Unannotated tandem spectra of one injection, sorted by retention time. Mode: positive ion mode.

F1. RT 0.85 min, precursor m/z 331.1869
peak_mz    Relative
=====================
72.0487    322
84.0140    265
86.0664    999
102.0259   154
143.0939   227
144.0418   134
155.0593   155
157.1114   179
182.1083   257
183.0924   437
185.1438   328
200.0837   161
201.0675   204
214.0992   319

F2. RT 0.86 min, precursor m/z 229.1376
peak_mz    Relative
=====================
69.0381    101
70.0331    580
71.0376    24
72.0482    116
84.0492    42
84.9988    22
86.0659    769
105.0410   31
110.0426   34
116.0437   999
117.0434   32
136.9654   25
137.0346   23
229.1368   27

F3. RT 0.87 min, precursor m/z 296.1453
peak_mz    Relative
=====================
83.0307    100
84.0133    140
120.0542   999
131.0621   53
136.9991   57
166.0650   186
186.0722   45
187.0874   62
197.0641   49
203.0957   62
231.0940   115
232.0799   45
276.1191   57
296.1452   680

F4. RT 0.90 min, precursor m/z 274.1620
peak_mz    Relative
=====================
70.0332    67
72.0480    131
84.0148    276
86.0654    303
116.0434   137
129.0762   325
131.0598   74
132.0758   101
143.0928   100
144.0417   999
144.0735   49
145.0441   92
157.1120   61
161.0690   221

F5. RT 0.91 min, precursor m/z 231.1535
peak_mz    Relative
=====================
69.0376    25
70.0331    77
72.0488    660
73.0528    20
84.0133    13
86.0663    999
87.0699    47
116.0437   244
117.0454   13
118.0602   11
119.0596   11
132.0759   48
135.0204   10

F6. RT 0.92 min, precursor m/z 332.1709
peak_mz    Relative
=====================
72.0489    476
84.0144    461
86.0664    999
102.0265   605
104.0424   363
144.0425   455
148.0378   401
155.0586   406
156.0781   313
162.0534   413
183.0923   723
201.1039   885
215.0848   504
217.1001   446

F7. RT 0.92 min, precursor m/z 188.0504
peak_mz    Relative
=====================
84.0484    40
91.0244    189
115.0276   261
116.0269   62
117.0324   126
118.0383   999
130.0403   337
142.0401   202
143.0491   639
144.0567   223
146.0360   282
155.0382   40
158.0373   42
170.0393   100

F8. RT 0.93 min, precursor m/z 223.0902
peak_mz    Relative
=====================
93.0409    16
103.0253   73
107.0322   55
108.0406   179
120.0544   999
121.0580   52
131.0258   24
159.0562   18
166.0641   47
169.0417   11
185.0620   228
186.0698   234
187.0717   37
221.0394   23

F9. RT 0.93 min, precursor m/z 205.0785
peak_mz    Relative
=====================
91.0244    106
115.0280   166
117.0307   144
118.0385   999
119.0416   60
130.0401   115
132.0560   302
142.0410   194
143.0489   372
144.0566   403
146.0363   901
159.0685   128
170.0387   158
188.0503   103

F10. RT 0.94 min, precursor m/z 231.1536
peak_mz    Relative
=====================
69.0370    51
70.0329    333
72.0487    244
84.0132    53
86.0662    999
87.0702    37
103.0274   14
110.0445   17
116.0436   756
117.0477   50
118.0588   24
119.0578   16
132.0766   29
187.0921   15

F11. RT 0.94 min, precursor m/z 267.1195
peak_mz    Relative
=====================
74.0286    172
91.0250    20
103.0257   39
120.0547   999
121.0584   59
131.0238   43
136.0370   19
146.0368   21
149.0359   23
158.0735   47
160.0892   14
166.0639   225
176.0870   26
221.1110   19

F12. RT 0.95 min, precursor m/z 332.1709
peak_mz    Relative
=====================
72.0489    180
86.0658    999
102.0267   298
116.0438   573
130.0608   207
142.0622   325
144.0418   401
148.0369   225
162.0535   264
184.0411   177
187.0871   801
201.0669   244
217.1003   391
219.0797   240

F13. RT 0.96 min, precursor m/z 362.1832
peak_mz    Relative
=====================
84.0133    193
86.0666    984
102.0257   330
120.0539   198
140.0461   225
144.0419   431
147.0536   356
148.0370   999
162.0539   280
173.1077   688
187.1226   563
197.1091   208
231.0792   363
249.0911   424

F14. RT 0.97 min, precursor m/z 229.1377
peak_mz    Relative
=====================
69.0373    18
70.0328    314
71.0327    12
72.0481    14
86.0664    476
107.0568   17
116.0437   999
117.0470   40
119.0565   10
137.0334   15
138.0649   11
144.0414   14
170.0318   10
229.1377   17

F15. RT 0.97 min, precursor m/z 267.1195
peak_mz    Relative
=====================
74.0286    147
91.0253    17
103.0260   52
120.0542   999
121.0587   48
131.0241   41
136.0381   35
146.0384   26
149.0354   19
158.0731   21
160.0880   27
166.0639   235
176.0868   24
221.1111   13

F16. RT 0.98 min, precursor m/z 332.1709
peak_mz    Relative
=====================
86.0662    999
116.0436   292
130.0608   169
134.0560   437
142.0618   237
144.0412   470
148.0367   245
162.0545   169
184.0396   169
185.0723   145
187.0880   567
187.1240   377
217.1008   224
219.0813   150

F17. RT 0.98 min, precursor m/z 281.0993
peak_mz    Relative
=====================
88.0092    49
91.0244    89
103.0261   116
120.0545   999
121.0574   115
130.0388   67
131.0240   60
148.0414   38
166.0640   181
167.0668   42
172.0552   71
175.0657   151
182.0400   46
200.0515   96

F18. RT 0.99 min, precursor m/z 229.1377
peak_mz    Relative
=====================
69.0367    23
70.0332    414
79.0232    25
84.0494    23
86.0660    400
87.0705    18
95.0203    19
98.0289    19
113.9360   22
116.0435   999
117.0465   33
137.0335   16
167.0394   17
181.0643   18

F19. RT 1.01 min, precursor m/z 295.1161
peak_mz    Relative
=====================
84.0137    247
86.0660    45
102.0267   58
103.0252   36
120.0545   999
121.0569   114
131.0229   35
149.0381   23
166.0642   315
167.0679   21
180.0474   32
186.0694   61
231.0941   100
232.0975   20

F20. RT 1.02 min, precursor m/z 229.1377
peak_mz    Relative
=====================
70.0332    364
72.0489    41
84.0503    37
86.0660    377
98.0327    38
105.0408   26
107.0574   22
109.0370   27
110.0444   25
116.0439   999
117.0477   65
121.0386   23
175.0518   19
229.1392   21

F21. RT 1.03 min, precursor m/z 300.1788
peak_mz    Relative
=====================
70.0326    430
72.0474    85
86.0659    707
98.0312    68
110.0374   72
116.0439   999
147.0569   66
157.1100   220
187.0874   227
187.1227   85
201.1039   883
214.0882   262
240.1461   92
258.1526   214

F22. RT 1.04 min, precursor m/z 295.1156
peak_mz    Relative
=====================
84.0140    230
88.0101    27
102.0276   46
120.0549   999
121.0578   150
129.0792   26
131.0250   46
163.0175   29
166.0643   300
167.0701   36
186.0706   51
203.0878   24
231.0941   94
232.0969   25

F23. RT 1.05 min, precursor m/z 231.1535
peak_mz    Relative
=====================
70.0329    250
72.0488    999
73.0473    23
84.0131    27
86.0666    413
87.0706    28
91.0255    27
116.0433   792
117.0472   64
121.0380   21
132.0778   49
151.0506   25
184.1147   26
229.1406   22

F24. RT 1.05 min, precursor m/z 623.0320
peak_mz    Relative
=====================
289.9294   52
322.1621   64
331.9441   88
351.9508   74
393.9640   138
413.9703   118
415.9659   84
455.9825   139
475.9880   154
477.9854   308
540.0031   801
541.0070   99
558.0150   261
623.0323   999

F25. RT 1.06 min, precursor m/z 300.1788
peak_mz    Relative
=====================
70.0331    362
72.0484    88
86.0657    202
110.0445   74
116.0440   414
141.0786   72
157.1107   74
187.0878   123
201.1042   999
202.1074   99
214.0883   441
229.1382   137
258.1569   74
282.1584   75

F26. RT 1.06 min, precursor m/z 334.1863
peak_mz    Relative
=====================
84.0135    173
86.0662    767
101.0417   178
102.0260   284
112.0492   219
116.0439   178
130.0610   625
132.0791   193
134.0554   328
185.0721   223
187.1233   999
197.1100   206
203.0833   229
215.1219   174

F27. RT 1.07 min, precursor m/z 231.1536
peak_mz    Relative
=====================
70.0324    58
72.0488    999
73.0515    24
86.0666    226
87.0667    14
116.0440   120
132.0765   72

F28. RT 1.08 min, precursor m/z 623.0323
peak_mz    Relative
=====================
289.9274   48
331.9446   60
351.9482   61
393.9649   166
413.9697   88
415.9670   125
455.9823   139
457.9777   49
475.9890   179
477.9849   309
540.0042   855
541.0062   70
558.0145   255
623.0312   999

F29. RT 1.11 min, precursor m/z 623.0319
peak_mz    Relative
=====================
331.9427   78
351.9500   46
353.9459   58
393.9625   143
413.9702   103
415.9643   90
455.9809   138
457.9741   49
475.9875   168
477.9860   324
540.0033   772
541.0038   68
558.0156   250
623.0323   999

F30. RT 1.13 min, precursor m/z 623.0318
peak_mz    Relative
=====================
331.9437   84
333.9386   40
351.9513   73
393.9634   140
413.9697   91
415.9648   101
455.9835   130
457.9800   53
475.9889   155
477.9865   264
540.0035   774
541.0057   71
558.0150   239
623.0332   999

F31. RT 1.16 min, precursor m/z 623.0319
peak_mz    Relative
=====================
289.9302   40
331.9418   91
351.9491   62
393.9624   171
413.9707   98
415.9651   121
455.9822   163
457.9761   50
475.9890   172
477.9842   356
540.0043   866
541.0089   99
558.0159   286
623.0326   999

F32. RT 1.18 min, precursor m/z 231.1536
peak_mz    Relative
=====================
70.0332    44
72.0484    999
73.0535    39
86.0656    152
116.0444   186
117.0431   30
119.0589   41
121.0366   53
130.0423   28
131.0595   32
132.0795   32
136.9688   34
141.0781   49
175.0225   30

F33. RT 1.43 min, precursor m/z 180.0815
peak_mz    Relative
=====================
81.0401    33
91.0073    22
91.0250    58
93.0411    63
94.0350    26
95.0217    24
97.9401    26
103.0262   527
120.0540   999
121.0377   65
121.0572   106
130.9769   19

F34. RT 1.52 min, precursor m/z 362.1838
peak_mz    Relative
=====================
72.0487    217
84.0140    115
86.0660    414
101.0422   111
102.0267   96
141.0777   97
142.0987   259
144.0430   85
155.0940   69
162.0533   219
171.1276   225
187.1242   999
200.1191   125
201.1043   69

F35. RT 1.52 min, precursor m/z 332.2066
peak_mz    Relative
=====================
70.0326    160
72.0497    133
86.0664    999
102.0265   129
120.0382   194
124.0141   301
134.0561   129
144.0400   131
157.1115   331
159.0528   165
173.1090   310
184.0402   245
185.1435   391
231.1160   402

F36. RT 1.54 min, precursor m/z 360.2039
peak_mz    Relative
=====================
70.0331    215
72.0498    345
84.0143    242
86.0667    535
101.0425   102
142.0986   192
143.0979   109
144.0415   501
155.0949   102
162.0545   917
171.1267   647
187.1242   999
259.1131   310
261.1315   205

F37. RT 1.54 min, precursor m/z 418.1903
peak_mz    Relative
=====================
86.0670    46
136.9986   552
138.0038   60
144.0518   28
161.0711   26
193.0756   22
194.0616   999
195.0650   95
208.0776   149
217.0973   22
265.1382   57
282.1675   122
283.1716   24
418.1902   318

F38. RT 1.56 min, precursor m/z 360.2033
peak_mz    Relative
=====================
70.0334    300
72.0488    358
84.0140    115
86.0666    436
102.0250   110
116.0433   129
142.0996   139
144.0417   597
162.0543   999
171.1285   498
187.1248   573
200.1213   104
259.1136   438
261.1270   112

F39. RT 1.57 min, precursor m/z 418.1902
peak_mz    Relative
=====================
86.0668    20
116.0447   28
136.9990   462
138.0037   38
173.1088   23
187.1253   22
194.0615   999
195.0644   135
208.0774   60
265.1404   38
282.1654   106
283.1738   30
352.1715   19
418.1908   250

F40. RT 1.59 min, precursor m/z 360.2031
peak_mz    Relative
=====================
70.0328    154
72.0490    567
86.0658    242
102.0281   239
142.0966   115
144.0421   638
155.0917   87
162.0540   999
171.1270   510
172.1311   100
187.1252   117
199.1609   94
259.1140   486
261.1291   218

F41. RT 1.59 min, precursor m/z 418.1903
peak_mz    Relative
=====================
116.0434   16
136.9988   477
138.0022   50
173.1082   16
194.0618   999
195.0645   134
208.0788   103
209.0844   19
211.0917   16
265.1393   65
282.1682   148
283.1720   27
401.1611   14
418.1895   194

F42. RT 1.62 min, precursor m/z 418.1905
peak_mz    Relative
=====================
72.0498    15
129.1126   16
136.9990   439
138.0019   50
144.0423   27
194.0616   999
195.0643   140
208.0786   100
209.0828   28
265.1416   74
282.1686   180
283.1681   25
400.1894   17
418.1904   237

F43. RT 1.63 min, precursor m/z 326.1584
peak_mz    Relative
=====================
86.0659    51
119.0238   56
120.0557   58
137.0354   68
142.0630   57
179.0554   56
185.0288   72
197.1107   53
213.1077   171
282.1289   100
324.1768   999
326.1581   634

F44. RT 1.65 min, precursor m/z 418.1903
peak_mz    Relative
=====================
112.0827   17
116.0433   16
136.9987   461
138.0010   31
173.1063   16
194.0618   999
195.0648   95
208.0784   103
209.0826   13
265.1403   77
282.1681   164
283.1727   25
400.1789   14
418.1911   284

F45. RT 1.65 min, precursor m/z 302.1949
peak_mz    Relative
=====================
72.0489    999
86.0656    452
100.0463   98
116.0447   144
132.0780   245
143.0937   263
157.1106   103
163.0565   94
171.1279   854
172.1305   161
185.1444   120
199.1259   126
203.1195   289
205.0380   135

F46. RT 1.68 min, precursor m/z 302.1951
peak_mz    Relative
=====================
72.0490    999
73.0524    77
74.0281    133
86.0658    388
104.0421   236
116.0440   101
132.0779   84
143.0916   243
151.0143   72
163.0531   111
171.1268   883
172.1309   87
185.1439   85
203.1200   241

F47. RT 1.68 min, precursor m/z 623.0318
peak_mz    Relative
=====================
324.1780   540
331.9431   93
351.9502   74
393.9638   199
413.9716   122
415.9661   109
455.9819   145
457.9793   69
475.9890   165
477.9850   338
540.0040   969
541.0040   91
558.0146   292
623.0316   999

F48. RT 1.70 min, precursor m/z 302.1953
peak_mz    Relative
=====================
70.0326    97
72.0494    999
86.0668    509
104.0425   161
116.0435   136
134.0572   79
143.0969   68
163.0219   63
171.1268   919
185.1443   181
187.0882   98
199.1276   84
203.1194   143
256.0878   58

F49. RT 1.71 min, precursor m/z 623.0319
peak_mz    Relative
=====================
324.1791   393
331.9424   105
351.9508   60
393.9637   159
395.9568   46
413.9686   106
415.9642   106
455.9805   171
475.9893   195
477.9848   323
540.0031   853
541.0045   86
558.0139   269
623.0313   999

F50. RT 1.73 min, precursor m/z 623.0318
peak_mz    Relative
=====================
289.9288   73
324.1783   231
331.9421   89
351.9511   68
393.9635   193
413.9693   123
415.9671   121
455.9816   158
475.9883   228
477.9842   354
540.0029   823
541.0051   78
558.0151   280
623.0314   999

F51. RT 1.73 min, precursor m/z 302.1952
peak_mz    Relative
=====================
72.0489    993
86.0666    623
104.0432   144
116.0442   136
135.0566   110
140.0088   78
143.0939   79
157.1111   110
171.1277   999
173.1100   71
185.1438   252
187.0883   298
203.1201   122
239.0639   73

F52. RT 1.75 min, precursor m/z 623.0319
peak_mz    Relative
=====================
289.9309   95
324.1778   112
331.9428   125
351.9512   99
393.9623   188
413.9699   126
415.9676   119
455.9825   177
475.9892   244
477.9844   381
540.0034   926
541.0067   83
558.0158   302
623.0317   999

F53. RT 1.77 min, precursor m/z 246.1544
peak_mz    Relative
=====================
84.0132    27
84.9978    999
86.0030    46
86.0670    237
87.0690    56
121.0780   31
135.0549   28
143.0615   29
144.0746   90
154.0489   26
184.0802   30
187.0762   112
246.1512   119

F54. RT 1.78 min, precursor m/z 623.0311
peak_mz    Relative
=====================
289.9289   58
324.1780   51
331.9425   106
351.9481   73
393.9630   175
413.9687   104
415.9660   118
455.9813   170
475.9884   168
477.9833   314
540.0035   898
541.0073   96
558.0157   289
623.0317   999

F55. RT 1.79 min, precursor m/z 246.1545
peak_mz    Relative
=====================
84.0128    27
84.9982    999
85.0344    40
86.0013    67
86.0667    321
87.0691    75
101.9851   21
132.0812   26
135.0550   25
144.0787   148
154.0533   25
181.0290   28
187.0747   148
246.1543   92

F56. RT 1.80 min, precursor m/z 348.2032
peak_mz    Relative
=====================
74.0272    55
84.0141    57
86.0676    195
101.0435   73
116.0431   89
120.0597   60
142.0987   272
143.0922   58
144.0398   52
152.0836   72
187.1234   999
188.1259   84
217.1014   47
247.1484   49

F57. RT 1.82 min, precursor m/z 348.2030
peak_mz    Relative
=====================
70.0330    48
74.0283    39
86.0665    211
87.0692    43
105.0405   37
116.0447   64
134.0557   114
142.0985   167
143.0957   41
169.1135   72
187.1243   999
188.1272   105
191.0625   40
215.1132   37

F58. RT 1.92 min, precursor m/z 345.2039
peak_mz    Relative
=====================
83.0288    108
84.0135    109
86.0660    999
104.0423   145
116.0436   100
131.0932   243
138.0302   116
155.0957   144
166.0641   178
183.0938   165
214.0998   599
214.1372   102
215.0852   292
225.1041   112

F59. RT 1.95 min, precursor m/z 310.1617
peak_mz    Relative
=====================
105.0425   84
120.0545   711
144.0432   131
159.0952   73
161.0714   137
175.0486   77
187.0888   65
189.0720   101
201.0738   66
203.0873   60
207.0547   60
245.0268   73
266.1719   73
310.1615   999

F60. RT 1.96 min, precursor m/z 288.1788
peak_mz    Relative
=====================
81.0409    54
86.0666    999
87.0710    83
103.0249   54
104.0425   57
116.0429   138
117.0457   67
120.0568   62
123.0541   64
143.0952   134
146.9312   60
157.1106   501
158.1205   83
217.0177   61

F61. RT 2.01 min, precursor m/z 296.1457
peak_mz    Relative
=====================
86.0660    125
93.0390    93
103.0262   103
116.0464   61
119.0587   72
120.0542   999
133.0760   67
161.0742   65
176.0632   71
185.0742   60
187.0895   72
203.0906   89
229.1375   67
296.1439   519

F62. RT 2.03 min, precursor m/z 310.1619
peak_mz    Relative
=====================
70.0316    59
105.0418   119
109.0365   99
110.0444   88
120.0558   75
129.0738   65
173.0738   71
201.0741   81
211.0354   61
215.0872   66
231.0860   101
247.0106   65
293.1348   72
310.1618   999

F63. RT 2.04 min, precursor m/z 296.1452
peak_mz    Relative
=====================
86.0659    146
102.0266   110
103.0272   96
107.0205   54
120.0549   999
121.0585   66
159.0599   85
159.0959   56
161.0710   115
173.0727   51
181.0260   52
187.0929   74
193.0694   65
296.1455   223

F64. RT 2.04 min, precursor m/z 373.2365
peak_mz    Relative
=====================
72.0490    61
84.0133    67
86.0667    250
101.0420   56
129.0760   44
144.0418   999
145.0441   76
155.0583   59
157.1098   56
161.0703   559
173.1058   89
185.1451   175
201.1059   42
214.0908   81

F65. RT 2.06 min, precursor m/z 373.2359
peak_mz    Relative
=====================
70.0319    54
84.0128    125
86.0663    359
116.0445   69
144.0418   999
145.0439   67
157.1110   69
161.0698   623
162.0734   57
185.1454   144
186.1479   53
201.1027   86
214.0909   141
274.1638   57

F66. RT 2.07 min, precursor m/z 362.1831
peak_mz    Relative
=====================
72.0485    64
86.0661    271
105.0387   36
128.0805   129
144.0418   163
161.0736   35
162.0545   164
173.1071   999
174.1125   54
182.1089   35
200.1083   39
201.1050   70
319.1857   36
360.1459   72

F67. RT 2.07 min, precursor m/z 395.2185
peak_mz    Relative
=====================
86.0642    56
116.0435   32
120.0536   198
133.0356   37
169.1120   69
177.0833   29
213.1048   66
233.1172   51
233.1491   28
263.0900   39
266.0760   41
334.1628   31
393.2021   210
395.2192   999

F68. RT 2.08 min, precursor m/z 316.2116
peak_mz    Relative
=====================
72.0485    661
74.0282    207
86.0660    786
104.0430   180
116.0442   318
142.0979   505
143.0972   113
171.1283   707
173.1067   334
183.0938   101
187.1240   999
199.1277   102
205.0974   179
217.1357   299

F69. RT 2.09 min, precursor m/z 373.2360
peak_mz    Relative
=====================
72.0476    77
84.0132    54
86.0655    217
107.0578   43
116.0461   43
129.0786   66
144.0417   999
145.0431   55
146.0483   53
161.0697   527
169.1137   46
185.1444   115
214.0897   171
258.1283   41

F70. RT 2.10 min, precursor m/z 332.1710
peak_mz    Relative
=====================
70.0327    148
86.0662    642
101.0425   103
116.0441   93
141.0778   206
142.0979   144
143.0957   102
155.0959   86
156.0795   461
183.0904   123
187.1239   878
188.1259   72
201.1038   999
217.1015   415

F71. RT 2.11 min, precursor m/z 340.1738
peak_mz    Relative
=====================
86.0678    73
109.0376   45
116.0431   72
120.0544   196
140.0463   51
173.0757   50
229.0599   67
233.1021   61
239.1202   639
240.1226   69
296.1454   745
297.1498   46
322.1577   89
340.1734   999

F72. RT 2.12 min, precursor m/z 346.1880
peak_mz    Relative
=====================
84.0141    177
86.0662    999
116.0437   223
120.0553   171
131.0923   169
144.0426   436
155.0957   248
157.1106   724
162.0548   342
197.1078   168
201.1063   119
208.0771   147
214.1022   197
215.1209   176

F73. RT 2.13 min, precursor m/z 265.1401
peak_mz    Relative
=====================
72.0490    556
73.0512    19
93.0416    10
103.0259   50
107.0228   14
116.0441   16
120.0542   999
121.0584   51
131.0236   24
146.0366   19
149.0357   21
166.0644   192
167.0685   16

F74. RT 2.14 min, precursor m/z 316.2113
peak_mz    Relative
=====================
72.0487    868
74.0285    192
86.0667    999
101.0427   156
104.0436   149
116.0450   135
142.0983   312
171.1275   953
173.1071   638
183.0925   152
187.0904   141
187.1242   867
205.0993   259
217.1364   258

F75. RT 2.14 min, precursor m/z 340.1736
peak_mz    Relative
=====================
70.0326    88
86.0663    140
116.0415   89
120.0554   626
159.0580   62
191.0946   68
200.1215   59
233.0993   115
239.1214   549
261.1051   87
296.1454   405
297.1494   118
322.1606   75
340.1750   999

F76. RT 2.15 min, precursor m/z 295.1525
peak_mz    Relative
=====================
91.0249    165
119.0227   235
120.0271   36
120.0546   70
131.0592   58
136.0511   999
137.0551   43
145.0786   47
159.0573   260
159.0926   66
177.0706   60
187.0919   302
215.0887   37
233.0993   114

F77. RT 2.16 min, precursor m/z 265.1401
peak_mz    Relative
=====================
72.0488    637
73.0526    36
93.0418    13
103.0267   65
107.0225   23
116.0443   21
120.0543   999
121.0582   65
131.0237   34
146.0340   13
149.0372   23
166.0643   194
167.0677   17

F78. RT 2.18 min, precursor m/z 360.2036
peak_mz    Relative
=====================
70.0328    151
84.0149    142
86.0664    999
116.0433   255
129.0427   162
144.0423   288
148.0359   307
162.0543   183
173.1076   601
181.0772   167
185.1446   551
197.1081   241
215.1212   501
247.1122   170

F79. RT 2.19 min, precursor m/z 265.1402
peak_mz    Relative
=====================
72.0489    442
73.0532    16
103.0259   57
104.0314   16
107.0221   24
116.0448   48
120.0544   999
121.0393   17
121.0585   64
131.0270   22
149.0364   45
157.0552   30
158.0370   17
166.0643   113

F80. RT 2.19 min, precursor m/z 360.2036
peak_mz    Relative
=====================
72.0489    138
86.0665    999
102.0263   131
116.0446   100
144.0410   191
148.0368   238
162.0537   236
173.1080   325
181.0757   124
185.1450   580
197.1087   102
215.1218   325
229.1381   96
247.1130   134

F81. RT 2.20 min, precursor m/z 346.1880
peak_mz    Relative
=====================
84.0145    230
86.0670    999
102.0271   208
104.0417   350
116.0441   249
141.0791   240
155.0586   278
169.0750   271
183.0570   205
186.1025   246
197.1096   301
201.1042   278
215.0848   796
215.1205   858

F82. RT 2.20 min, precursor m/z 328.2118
peak_mz    Relative
=====================
70.0330    155
72.0492    176
74.0282    72
86.0657    999
99.0153    62
116.0437   905
141.0797   57
156.0804   54
173.1089   68
185.1441   633
187.1246   228
213.1401   125
215.1221   103
229.1395   80

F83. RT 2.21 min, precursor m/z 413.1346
peak_mz    Relative
=====================
86.0649    46
116.0437   127
120.0394   61
136.0372   999
137.0396   78
162.0186   523
201.1038   48
207.1270   47
213.1056   194
213.1370   43
281.0846   240
350.1965   136
352.1752   49
411.2122   51

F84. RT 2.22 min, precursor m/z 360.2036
peak_mz    Relative
=====================
72.0488    201
86.0664    999
102.0281   95
116.0439   63
144.0428   66
148.0363   177
162.0541   84
173.1070   182
183.0922   50
185.1447   524
187.0878   50
213.1412   67
215.1210   104
247.1134   165

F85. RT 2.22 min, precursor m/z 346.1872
peak_mz    Relative
=====================
84.0146    161
86.0661    999
102.0255   137
104.0416   276
116.0445   306
141.0793   114
144.0410   243
145.0402   84
155.0584   242
157.1114   389
162.0522   418
201.1039   180
215.0859   517
215.1216   214

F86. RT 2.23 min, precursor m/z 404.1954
peak_mz    Relative
=====================
84.0141    308
86.0669    470
102.0270   248
116.0445   96
129.0413   371
144.0424   857
158.0935   93
162.0541   807
170.0973   215
197.1087   999
198.1117   93
215.1221   866
216.1228   148
231.1165   150

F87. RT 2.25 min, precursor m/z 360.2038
peak_mz    Relative
=====================
72.0489    220
84.0126    93
86.0664    999
102.0272   114
116.0446   85
148.0382   257
156.0789   77
182.1087   121
183.0915   290
185.1443   789
186.1466   87
201.1052   180
215.1202   107
261.1275   81

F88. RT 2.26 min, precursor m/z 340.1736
peak_mz    Relative
=====================
86.0659    44
110.0443   71
141.0777   50
174.0343   49
179.0190   47
194.0735   39
215.0484   41
239.1203   192
240.1220   63
295.1412   41
296.1469   340
297.1544   59
322.1608   74
340.1713   999

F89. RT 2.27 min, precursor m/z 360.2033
peak_mz    Relative
=====================
72.0492    332
86.0663    999
102.0263   189
116.0436   251
120.0547   219
148.0371   148
156.0781   121
176.0861   206
183.0921   352
185.1446   749
197.1078   88
201.1050   427
221.1101   84
261.1281   91

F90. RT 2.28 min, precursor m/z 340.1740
peak_mz    Relative
=====================
84.0520    71
86.0656    260
110.0440   75
120.0534   220
147.0896   73
177.0675   71
183.0936   111
209.0262   72
209.0684   91
221.1106   142
239.1197   81
282.1296   97
296.1453   193
340.1738   999

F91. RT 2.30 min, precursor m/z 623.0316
peak_mz    Relative
=====================
289.9311   51
331.9440   63
351.9494   55
393.9638   157
413.9700   118
415.9652   104
455.9832   156
457.9795   48
475.9901   178
477.9848   330
540.0039   782
541.0059   82
558.0147   278
623.0319   999

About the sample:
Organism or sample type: Gomphus clavatus
Instrument: impact HD
Material: mushroom fruiting body tissue
Setting: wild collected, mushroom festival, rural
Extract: methanol
Title: Mount Pisgah Mushrooms 2019 Samples
